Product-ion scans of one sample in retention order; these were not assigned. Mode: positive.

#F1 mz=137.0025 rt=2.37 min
x = 76.996 | height = 76 / x = 77.987 | height = 171 / x = 83.962 | height = 40 / x = 86.002 | height = 144 / x = 86.992 | height = 628 / x = 87.923 | height = 33 / x = 87.997 | height = 52 / x = 88.967 | height = 22 / x = 92.997 | height = 38 / x = 95.010 | height = 805 / x = 95.999 | height = 999 / x = 97.004 | height = 74 / x = 100.994 | height = 24 / x = 102.952 | height = 58 / x = 104.014 | height = 450 / x = 107.991 | height = 26 / x = 110.037 | height = 24 / x = 116.008 | height = 84 / x = 118.966 | height = 25 / x = 125.012 | height = 42

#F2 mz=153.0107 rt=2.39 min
x = 74.929 | height = 81 / x = 78.996 | height = 286 / x = 88.967 | height = 72 / x = 88.992 | height = 112 / x = 90.949 | height = 69 / x = 90.981 | height = 140 / x = 97.008 | height = 999 / x = 101.012 | height = 145 / x = 102.979 | height = 80 / x = 104.995 | height = 370 / x = 108.959 | height = 60 / x = 108.992 | height = 184 / x = 109.011 | height = 124 / x = 110.019 | height = 335 / x = 118.016 | height = 137 / x = 123.009 | height = 218 / x = 123.979 | height = 68 / x = 124.933 | height = 102 / x = 124.983 | height = 72 / x = 125.943 | height = 68 / x = 132.017 | height = 84 / x = 137.018 | height = 69 / x = 137.934 | height = 73 / x = 140.981 | height = 165 / x = 141.017 | height = 452 / x = 141.989 | height = 160 / x = 142.996 | height = 117 / x = 148.982 | height = 59

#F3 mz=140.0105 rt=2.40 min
x = 78.996 | height = 140 / x = 80.993 | height = 210 / x = 88.993 | height = 253 / x = 94.962 | height = 99 / x = 96.973 | height = 73 / x = 97.008 | height = 999 / x = 99.002 | height = 640 / x = 101.994 | height = 99 / x = 104.959 | height = 145 / x = 105.012 | height = 117 / x = 110.009 | height = 124 / x = 115.008 | height = 110 / x = 119.014 | height = 336 / x = 122.972 | height = 120 / x = 123.975 | height = 143 / x = 124.969 | height = 165 / x = 125.002 | height = 136 / x = 125.032 | height = 132 / x = 125.955 | height = 63 / x = 125.971 | height = 141 / x = 126.980 | height = 98 / x = 134.961 | height = 126 / x = 135.944 | height = 151

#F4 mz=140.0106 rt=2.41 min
x = 78.976 | height = 72 / x = 78.996 | height = 250 / x = 80.980 | height = 70 / x = 90.991 | height = 55 / x = 97.007 | height = 999 / x = 99.003 | height = 430 / x = 106.957 | height = 258 / x = 115.019 | height = 215 / x = 117.015 | height = 78 / x = 118.949 | height = 57 / x = 118.995 | height = 60 / x = 119.016 | height = 252 / x = 120.978 | height = 86 / x = 122.965 | height = 64 / x = 123.979 | height = 91 / x = 124.945 | height = 60 / x = 124.962 | height = 159 / x = 125.005 | height = 148 / x = 125.952 | height = 64 / x = 125.972 | height = 124 / x = 134.974 | height = 81

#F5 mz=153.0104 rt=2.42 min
x = 74.933 | height = 69 / x = 78.997 | height = 323 / x = 79.023 | height = 62 / x = 88.962 | height = 62 / x = 88.979 | height = 55 / x = 88.992 | height = 63 / x = 90.951 | height = 59 / x = 90.979 | height = 85 / x = 97.007 | height = 999 / x = 101.015 | height = 179 / x = 101.945 | height = 59 / x = 103.997 | height = 99 / x = 104.953 | height = 54 / x = 104.995 | height = 71 / x = 106.966 | height = 131 / x = 109.012 | height = 82 / x = 110.019 | height = 125 / x = 118.017 | height = 143 / x = 122.968 | height = 183 / x = 123.010 | height = 231 / x = 127.000 | height = 61 / x = 132.013 | height = 106 / x = 134.985 | height = 59 / x = 137.935 | height = 80 / x = 140.980 | height = 272 / x = 141.018 | height = 358 / x = 141.992 | height = 253 / x = 145.065 | height = 53

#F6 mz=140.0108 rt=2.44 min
x = 76.926 | height = 92 / x = 78.997 | height = 640 / x = 80.989 | height = 89 / x = 96.001 | height = 187 / x = 97.007 | height = 999 / x = 99.004 | height = 711 / x = 101.992 | height = 130 / x = 106.955 | height = 102 / x = 109.976 | height = 131 / x = 110.012 | height = 180 / x = 111.991 | height = 104 / x = 117.013 | height = 223 / x = 119.017 | height = 183 / x = 120.979 | height = 120 / x = 122.969 | height = 105 / x = 122.985 | height = 149 / x = 124.912 | height = 48 / x = 124.939 | height = 107 / x = 124.965 | height = 270 / x = 125.957 | height = 162 / x = 125.973 | height = 352 / x = 134.969 | height = 92

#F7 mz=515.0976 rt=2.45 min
x = 105.070 | height = 95 / x = 107.048 | height = 102 / x = 119.088 | height = 80 / x = 133.101 | height = 78 / x = 135.048 | height = 100 / x = 145.030 | height = 130 / x = 159.006 | height = 73 / x = 185.080 | height = 97 / x = 195.062 | height = 67 / x = 214.990 | height = 86 / x = 215.143 | height = 99 / x = 228.065 | height = 90 / x = 254.023 | height = 98 / x = 266.100 | height = 87 / x = 269.041 | height = 999 / x = 270.046 | height = 213 / x = 277.008 | height = 102 / x = 287.062 | height = 186 / x = 290.039 | height = 69 / x = 294.011 | height = 71 / x = 299.010 | height = 94 / x = 303.047 | height = 82 / x = 317.026 | height = 76 / x = 318.086 | height = 78 / x = 325.030 | height = 101 / x = 345.024 | height = 69 / x = 373.043 | height = 76 / x = 497.072 | height = 107

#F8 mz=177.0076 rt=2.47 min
x = 76.996 | height = 47 / x = 77.987 | height = 58 / x = 78.991 | height = 43 / x = 79.020 | height = 21 / x = 86.003 | height = 263 / x = 86.999 | height = 142 / x = 87.990 | height = 74 / x = 91.058 | height = 51 / x = 95.009 | height = 999 / x = 96.005 | height = 219 / x = 97.001 | height = 48 / x = 99.988 | height = 27 / x = 104.014 | height = 539 / x = 105.013 | height = 92 / x = 106.011 | height = 28 / x = 107.000 | height = 22 / x = 108.995 | height = 54 / x = 116.007 | height = 219 / x = 117.004 | height = 153 / x = 117.999 | height = 132 / x = 118.994 | height = 52 / x = 119.054 | height = 25 / x = 119.995 | height = 27 / x = 125.011 | height = 168 / x = 126.008 | height = 89 / x = 127.009 | height = 28 / x = 146.008 | height = 55 / x = 147.007 | height = 58

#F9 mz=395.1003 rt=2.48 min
x = 81.019 | height = 52 / x = 86.025 | height = 60 / x = 114.089 | height = 52 / x = 159.048 | height = 89 / x = 163.044 | height = 64 / x = 165.047 | height = 59 / x = 179.004 | height = 134 / x = 183.113 | height = 57 / x = 187.041 | height = 724 / x = 195.050 | height = 57 / x = 197.014 | height = 328 / x = 202.001 | height = 69 / x = 215.027 | height = 404 / x = 216.042 | height = 511 / x = 233.045 | height = 999 / x = 239.006 | height = 82 / x = 239.059 | height = 57 / x = 252.941 | height = 71 / x = 254.043 | height = 77 / x = 255.108 | height = 58 / x = 257.015 | height = 240 / x = 257.050 | height = 53 / x = 263.058 | height = 59 / x = 275.028 | height = 288 / x = 334.995 | height = 57 / x = 339.143 | height = 56 / x = 353.095 | height = 69 / x = 359.988 | height = 48

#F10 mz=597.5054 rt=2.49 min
x = 79.018 | height = 39 / x = 133.067 | height = 52 / x = 136.975 | height = 59 / x = 154.986 | height = 98 / x = 168.975 | height = 35 / x = 170.959 | height = 97 / x = 172.998 | height = 31 / x = 175.987 | height = 42 / x = 247.928 | height = 41 / x = 330.978 | height = 40 / x = 331.981 | height = 30 / x = 339.983 | height = 59 / x = 386.710 | height = 32 / x = 395.488 | height = 84 / x = 451.490 | height = 156 / x = 462.953 | height = 45 / x = 498.491 | height = 33 / x = 500.940 | height = 30 / x = 507.490 | height = 80 / x = 508.493 | height = 53 / x = 519.494 | height = 96 / x = 528.495 | height = 999 / x = 528.996 | height = 334 / x = 529.500 | height = 38 / x = 537.439 | height = 30 / x = 538.009 | height = 42 / x = 545.949 | height = 44 / x = 565.956 | height = 82

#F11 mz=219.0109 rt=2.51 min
x = 79.022 | height = 29 / x = 93.071 | height = 36 / x = 97.003 | height = 50 / x = 99.000 | height = 36 / x = 110.985 | height = 50 / x = 112.094 | height = 44 / x = 120.002 | height = 41 / x = 120.993 | height = 60 / x = 122.984 | height = 77 / x = 125.973 | height = 85 / x = 126.981 | height = 45 / x = 127.953 | height = 36 / x = 134.958 | height = 71 / x = 140.999 | height = 132 / x = 141.067 | height = 61 / x = 142.924 | height = 38 / x = 143.929 | height = 43 / x = 143.984 | height = 385 / x = 144.974 | height = 42 / x = 158.964 | height = 35 / x = 159.009 | height = 999 / x = 159.077 | height = 32 / x = 161.008 | height = 32 / x = 163.977 | height = 93 / x = 164.023 | height = 38 / x = 168.953 | height = 42 / x = 200.999 | height = 41 / x = 219.008 | height = 200

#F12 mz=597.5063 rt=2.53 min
x = 74.914 | height = 38 / x = 117.073 | height = 42 / x = 126.972 | height = 44 / x = 136.975 | height = 152 / x = 153.005 | height = 38 / x = 154.988 | height = 81 / x = 170.957 | height = 86 / x = 172.997 | height = 133 / x = 186.991 | height = 44 / x = 247.933 | height = 69 / x = 293.173 | height = 41 / x = 411.946 | height = 40 / x = 419.124 | height = 45 / x = 424.470 | height = 45 / x = 442.463 | height = 41 / x = 451.996 | height = 95 / x = 453.949 | height = 45 / x = 472.491 | height = 55 / x = 498.466 | height = 42 / x = 507.510 | height = 139 / x = 519.493 | height = 432 / x = 519.995 | height = 75 / x = 528.497 | height = 999 / x = 528.997 | height = 156 / x = 529.504 | height = 109 / x = 537.498 | height = 73 / x = 565.967 | height = 113 / x = 566.957 | height = 87

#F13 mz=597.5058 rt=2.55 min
x = 95.009 | height = 130 / x = 136.978 | height = 69 / x = 152.962 | height = 68 / x = 154.987 | height = 92 / x = 170.961 | height = 93 / x = 221.007 | height = 53 / x = 245.942 | height = 97 / x = 247.937 | height = 71 / x = 320.919 | height = 58 / x = 321.933 | height = 65 / x = 395.488 | height = 78 / x = 435.994 | height = 54 / x = 442.488 | height = 74 / x = 451.497 | height = 127 / x = 451.994 | height = 66 / x = 453.934 | height = 115 / x = 489.480 | height = 58 / x = 498.494 | height = 173 / x = 507.505 | height = 104 / x = 519.490 | height = 374 / x = 528.498 | height = 999 / x = 528.998 | height = 327 / x = 529.499 | height = 110 / x = 537.296 | height = 57 / x = 545.494 | height = 70 / x = 545.957 | height = 94 / x = 565.946 | height = 72 / x = 566.958 | height = 56

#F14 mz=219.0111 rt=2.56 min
x = 78.994 | height = 89 / x = 97.007 | height = 100 / x = 99.007 | height = 101 / x = 104.005 | height = 60 / x = 107.961 | height = 27 / x = 110.985 | height = 30 / x = 115.996 | height = 31 / x = 119.999 | height = 38 / x = 122.987 | height = 99 / x = 125.972 | height = 55 / x = 128.997 | height = 32 / x = 134.963 | height = 33 / x = 138.976 | height = 40 / x = 140.969 | height = 28 / x = 140.996 | height = 229 / x = 143.017 | height = 26 / x = 143.985 | height = 438 / x = 146.960 | height = 32 / x = 149.089 | height = 39 / x = 158.956 | height = 203 / x = 159.008 | height = 999 / x = 160.013 | height = 26 / x = 168.956 | height = 50 / x = 176.052 | height = 26 / x = 176.985 | height = 25 / x = 201.000 | height = 93 / x = 203.989 | height = 32 / x = 219.011 | height = 91

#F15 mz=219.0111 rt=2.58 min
x = 80.934 | height = 40 / x = 92.969 | height = 51 / x = 92.997 | height = 70 / x = 97.011 | height = 92 / x = 99.003 | height = 249 / x = 105.048 | height = 36 / x = 114.942 | height = 44 / x = 117.016 | height = 29 / x = 120.946 | height = 37 / x = 122.968 | height = 42 / x = 134.954 | height = 72 / x = 140.009 | height = 49 / x = 140.996 | height = 187 / x = 142.975 | height = 34 / x = 143.038 | height = 30 / x = 143.933 | height = 129 / x = 143.984 | height = 522 / x = 145.945 | height = 60 / x = 158.959 | height = 106 / x = 159.007 | height = 999 / x = 160.010 | height = 95 / x = 161.008 | height = 54 / x = 163.959 | height = 90 / x = 163.994 | height = 56 / x = 174.076 | height = 39 / x = 176.982 | height = 37 / x = 192.963 | height = 60 / x = 219.013 | height = 198

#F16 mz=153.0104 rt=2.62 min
x = 72.938 | height = 68 / x = 76.926 | height = 145 / x = 78.998 | height = 699 / x = 79.020 | height = 184 / x = 90.976 | height = 121 / x = 97.009 | height = 999 / x = 99.011 | height = 90 / x = 101.013 | height = 374 / x = 104.957 | height = 118 / x = 104.996 | height = 645 / x = 107.915 | height = 124 / x = 109.008 | height = 247 / x = 110.018 | height = 311 / x = 118.018 | height = 348 / x = 120.987 | height = 76 / x = 122.001 | height = 48 / x = 123.010 | height = 301 / x = 125.005 | height = 113 / x = 126.967 | height = 108 / x = 126.999 | height = 116 / x = 130.930 | height = 115 / x = 137.925 | height = 89 / x = 138.997 | height = 152 / x = 140.979 | height = 278 / x = 141.018 | height = 668 / x = 141.990 | height = 85 / x = 144.154 | height = 116 / x = 150.966 | height = 163

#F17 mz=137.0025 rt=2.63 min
x = 77.000 | height = 31 / x = 77.943 | height = 26 / x = 77.986 | height = 278 / x = 86.006 | height = 244 / x = 86.096 | height = 39 / x = 86.942 | height = 21 / x = 86.960 | height = 34 / x = 86.992 | height = 770 / x = 87.913 | height = 23 / x = 87.997 | height = 78 / x = 95.008 | height = 999 / x = 95.999 | height = 875 / x = 96.996 | height = 23 / x = 99.007 | height = 23 / x = 102.954 | height = 48 / x = 104.015 | height = 433 / x = 108.980 | height = 28 / x = 116.006 | height = 50 / x = 118.949 | height = 22 / x = 125.011 | height = 67

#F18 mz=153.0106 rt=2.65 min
x = 74.928 | height = 53 / x = 75.025 | height = 48 / x = 78.995 | height = 217 / x = 88.992 | height = 223 / x = 90.996 | height = 26 / x = 97.008 | height = 999 / x = 101.014 | height = 260 / x = 101.138 | height = 67 / x = 104.995 | height = 392 / x = 106.919 | height = 37 / x = 106.996 | height = 47 / x = 109.012 | height = 128 / x = 110.019 | height = 56 / x = 117.927 | height = 28 / x = 118.014 | height = 60 / x = 120.994 | height = 144 / x = 122.969 | height = 149 / x = 123.010 | height = 143 / x = 125.005 | height = 49 / x = 125.957 | height = 87 / x = 125.992 | height = 59 / x = 126.967 | height = 24 / x = 126.998 | height = 43 / x = 132.964 | height = 74 / x = 138.948 | height = 43 / x = 140.980 | height = 114 / x = 141.018 | height = 330 / x = 141.989 | height = 139

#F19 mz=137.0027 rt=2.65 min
x = 74.002 | height = 43 / x = 76.996 | height = 90 / x = 77.987 | height = 251 / x = 78.991 | height = 29 / x = 80.012 | height = 83 / x = 86.002 | height = 485 / x = 86.927 | height = 36 / x = 86.992 | height = 755 / x = 87.928 | height = 52 / x = 87.994 | height = 151 / x = 89.995 | height = 25 / x = 92.053 | height = 27 / x = 92.926 | height = 30 / x = 95.009 | height = 978 / x = 95.998 | height = 999 / x = 97.004 | height = 73 / x = 100.002 | height = 32 / x = 102.951 | height = 27 / x = 103.982 | height = 28 / x = 104.014 | height = 303 / x = 105.003 | height = 32 / x = 107.991 | height = 73 / x = 112.002 | height = 24 / x = 113.022 | height = 30 / x = 116.007 | height = 71 / x = 120.961 | height = 31 / x = 125.011 | height = 117 / x = 129.006 | height = 29

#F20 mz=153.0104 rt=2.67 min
x = 72.937 | height = 52 / x = 74.932 | height = 51 / x = 78.996 | height = 385 / x = 79.021 | height = 215 / x = 88.994 | height = 51 / x = 90.949 | height = 108 / x = 90.980 | height = 179 / x = 97.008 | height = 999 / x = 100.996 | height = 71 / x = 104.959 | height = 49 / x = 104.997 | height = 81 / x = 105.045 | height = 59 / x = 106.992 | height = 66 / x = 109.012 | height = 174 / x = 110.020 | height = 215 / x = 110.953 | height = 59 / x = 114.006 | height = 77 / x = 118.014 | height = 130 / x = 122.969 | height = 52 / x = 123.008 | height = 428 / x = 123.165 | height = 57 / x = 125.004 | height = 49 / x = 126.997 | height = 53 / x = 133.930 | height = 71 / x = 136.983 | height = 49 / x = 140.978 | height = 320 / x = 141.016 | height = 313 / x = 142.115 | height = 74

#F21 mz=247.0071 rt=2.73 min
x = 90.904 | height = 215 / x = 91.053 | height = 53 / x = 99.003 | height = 58 / x = 108.914 | height = 114 / x = 109.971 | height = 33 / x = 125.003 | height = 237 / x = 125.975 | height = 76 / x = 126.925 | height = 47 / x = 127.988 | height = 56 / x = 140.998 | height = 155 / x = 143.011 | height = 399 / x = 143.983 | height = 325 / x = 144.058 | height = 36 / x = 145.966 | height = 42 / x = 153.894 | height = 301 / x = 159.008 | height = 999 / x = 160.015 | height = 87 / x = 168.916 | height = 219 / x = 168.993 | height = 276 / x = 170.970 | height = 32 / x = 171.903 | height = 488 / x = 171.980 | height = 96 / x = 186.928 | height = 679 / x = 187.002 | height = 682 / x = 188.006 | height = 112 / x = 189.916 | height = 158 / x = 204.936 | height = 43 / x = 205.086 | height = 40

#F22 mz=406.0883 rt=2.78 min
x = 98.975 | height = 348 / x = 116.985 | height = 114 / x = 119.050 | height = 233 / x = 134.996 | height = 96 / x = 141.070 | height = 111 / x = 147.043 | height = 433 / x = 169.068 | height = 114 / x = 177.009 | height = 145 / x = 195.001 | height = 101 / x = 195.046 | height = 95 / x = 197.070 | height = 102 / x = 213.055 | height = 121 / x = 221.013 | height = 103 / x = 227.070 | height = 226 / x = 228.079 | height = 80 / x = 229.089 | height = 170 / x = 239.024 | height = 232 / x = 241.050 | height = 84 / x = 246.048 | height = 199 / x = 255.066 | height = 153 / x = 257.035 | height = 449 / x = 261.046 | height = 79 / x = 273.075 | height = 999 / x = 281.037 | height = 261 / x = 289.039 | height = 86 / x = 299.047 | height = 188 / x = 303.056 | height = 159 / x = 347.048 | height = 86

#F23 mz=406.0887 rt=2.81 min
x = 78.996 | height = 162 / x = 91.057 | height = 171 / x = 98.978 | height = 284 / x = 110.979 | height = 121 / x = 116.985 | height = 277 / x = 135.083 | height = 253 / x = 139.056 | height = 122 / x = 147.043 | height = 470 / x = 159.005 | height = 139 / x = 165.088 | height = 149 / x = 194.111 | height = 127 / x = 197.061 | height = 202 / x = 212.051 | height = 256 / x = 227.072 | height = 196 / x = 240.042 | height = 141 / x = 255.067 | height = 169 / x = 257.028 | height = 262 / x = 273.074 | height = 999 / x = 274.065 | height = 123 / x = 274.301 | height = 179 / x = 275.088 | height = 130 / x = 280.099 | height = 132 / x = 281.033 | height = 364 / x = 291.100 | height = 123 / x = 299.051 | height = 280 / x = 303.062 | height = 123 / x = 305.087 | height = 125 / x = 323.043 | height = 131

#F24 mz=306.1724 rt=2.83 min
x = 91.057 | height = 171 / x = 98.974 | height = 82 / x = 105.071 | height = 93 / x = 107.087 | height = 190 / x = 119.082 | height = 109 / x = 129.070 | height = 234 / x = 130.062 | height = 100 / x = 132.087 | height = 133 / x = 135.080 | height = 180 / x = 139.007 | height = 88 / x = 149.089 | height = 131 / x = 151.074 | height = 136 / x = 152.081 | height = 92 / x = 154.073 | height = 93 / x = 171.123 | height = 108 / x = 176.128 | height = 121 / x = 177.086 | height = 178 / x = 177.127 | height = 999 / x = 188.131 | height = 120 / x = 191.071 | height = 140 / x = 201.126 | height = 154 / x = 207.031 | height = 112 / x = 219.143 | height = 190 / x = 228.019 | height = 99 / x = 231.914 | height = 136 / x = 247.133 | height = 99 / x = 248.137 | height = 229 / x = 263.132 | height = 260

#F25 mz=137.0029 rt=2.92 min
x = 72.934 | height = 23 / x = 74.010 | height = 50 / x = 76.978 | height = 42 / x = 76.997 | height = 113 / x = 77.986 | height = 173 / x = 78.016 | height = 31 / x = 79.079 | height = 29 / x = 86.002 | height = 308 / x = 86.991 | height = 577 / x = 87.927 | height = 41 / x = 87.998 | height = 112 / x = 90.945 | height = 27 / x = 90.973 | height = 28 / x = 91.983 | height = 44 / x = 95.009 | height = 999 / x = 95.912 | height = 32 / x = 95.998 | height = 956 / x = 97.001 | height = 63 / x = 99.097 | height = 28 / x = 100.986 | height = 29 / x = 102.948 | height = 45 / x = 104.014 | height = 524 / x = 108.012 | height = 27 / x = 109.993 | height = 48 / x = 113.993 | height = 31 / x = 116.006 | height = 264 / x = 125.012 | height = 30 / x = 127.008 | height = 23

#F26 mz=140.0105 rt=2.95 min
x = 78.998 | height = 95 / x = 80.986 | height = 215 / x = 88.995 | height = 382 / x = 91.019 | height = 203 / x = 95.011 | height = 203 / x = 96.988 | height = 193 / x = 97.008 | height = 999 / x = 99.005 | height = 727 / x = 105.971 | height = 209 / x = 110.010 | height = 104 / x = 122.953 | height = 144 / x = 124.965 | height = 935 / x = 125.003 | height = 284 / x = 125.972 | height = 139 / x = 133.006 | height = 178

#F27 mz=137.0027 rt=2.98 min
x = 77.987 | height = 112 / x = 78.015 | height = 42 / x = 80.011 | height = 27 / x = 85.974 | height = 31 / x = 86.003 | height = 279 / x = 86.992 | height = 812 / x = 87.999 | height = 143 / x = 88.980 | height = 22 / x = 94.986 | height = 57 / x = 95.009 | height = 999 / x = 95.921 | height = 43 / x = 95.998 | height = 363 / x = 97.002 | height = 98 / x = 104.015 | height = 465 / x = 105.004 | height = 42 / x = 105.015 | height = 52 / x = 107.001 | height = 28 / x = 116.006 | height = 145 / x = 118.991 | height = 42 / x = 119.018 | height = 23 / x = 120.963 | height = 31 / x = 125.013 | height = 34

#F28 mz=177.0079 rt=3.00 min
x = 76.996 | height = 50 / x = 77.984 | height = 30 / x = 77.995 | height = 45 / x = 86.003 | height = 266 / x = 86.994 | height = 145 / x = 87.996 | height = 51 / x = 91.054 | height = 25 / x = 95.009 | height = 999 / x = 96.007 | height = 364 / x = 97.005 | height = 100 / x = 104.014 | height = 408 / x = 105.011 | height = 153 / x = 106.011 | height = 35 / x = 107.009 | height = 21 / x = 108.992 | height = 37 / x = 116.007 | height = 301 / x = 117.005 | height = 165 / x = 118.000 | height = 92 / x = 125.011 | height = 150 / x = 126.010 | height = 82 / x = 146.009 | height = 85 / x = 147.006 | height = 73

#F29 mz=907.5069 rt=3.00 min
x = 79.020 | height = 313 / x = 109.103 | height = 97 / x = 115.041 | height = 84 / x = 123.116 | height = 60 / x = 127.113 | height = 233 / x = 143.109 | height = 52 / x = 145.103 | height = 67 / x = 147.119 | height = 75 / x = 159.119 | height = 111 / x = 171.118 | height = 121 / x = 173.133 | height = 94 / x = 175.149 | height = 99 / x = 185.134 | height = 267 / x = 187.153 | height = 174 / x = 199.149 | height = 130 / x = 201.165 | height = 61 / x = 217.162 | height = 66 / x = 227.180 | height = 71 / x = 245.189 | height = 68 / x = 253.196 | height = 68 / x = 403.327 | height = 80 / x = 421.347 | height = 955 / x = 422.353 | height = 279 / x = 439.358 | height = 999 / x = 440.364 | height = 247 / x = 457.370 | height = 390 / x = 458.373 | height = 56 / x = 571.406 | height = 82

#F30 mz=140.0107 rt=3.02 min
x = 78.957 | height = 90 / x = 78.991 | height = 102 / x = 80.993 | height = 110 / x = 82.954 | height = 81 / x = 88.962 | height = 136 / x = 88.992 | height = 76 / x = 97.008 | height = 999 / x = 99.003 | height = 808 / x = 103.999 | height = 136 / x = 110.008 | height = 204 / x = 117.018 | height = 310 / x = 118.971 | height = 108 / x = 119.009 | height = 124 / x = 121.947 | height = 99 / x = 123.012 | height = 137 / x = 124.965 | height = 490 / x = 125.003 | height = 83 / x = 125.973 | height = 358 / x = 126.963 | height = 71

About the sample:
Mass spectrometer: Maxis II HD Bruker q-TOF
Study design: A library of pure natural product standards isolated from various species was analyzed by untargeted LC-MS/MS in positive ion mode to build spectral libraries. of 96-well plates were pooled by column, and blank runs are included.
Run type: standard
Study: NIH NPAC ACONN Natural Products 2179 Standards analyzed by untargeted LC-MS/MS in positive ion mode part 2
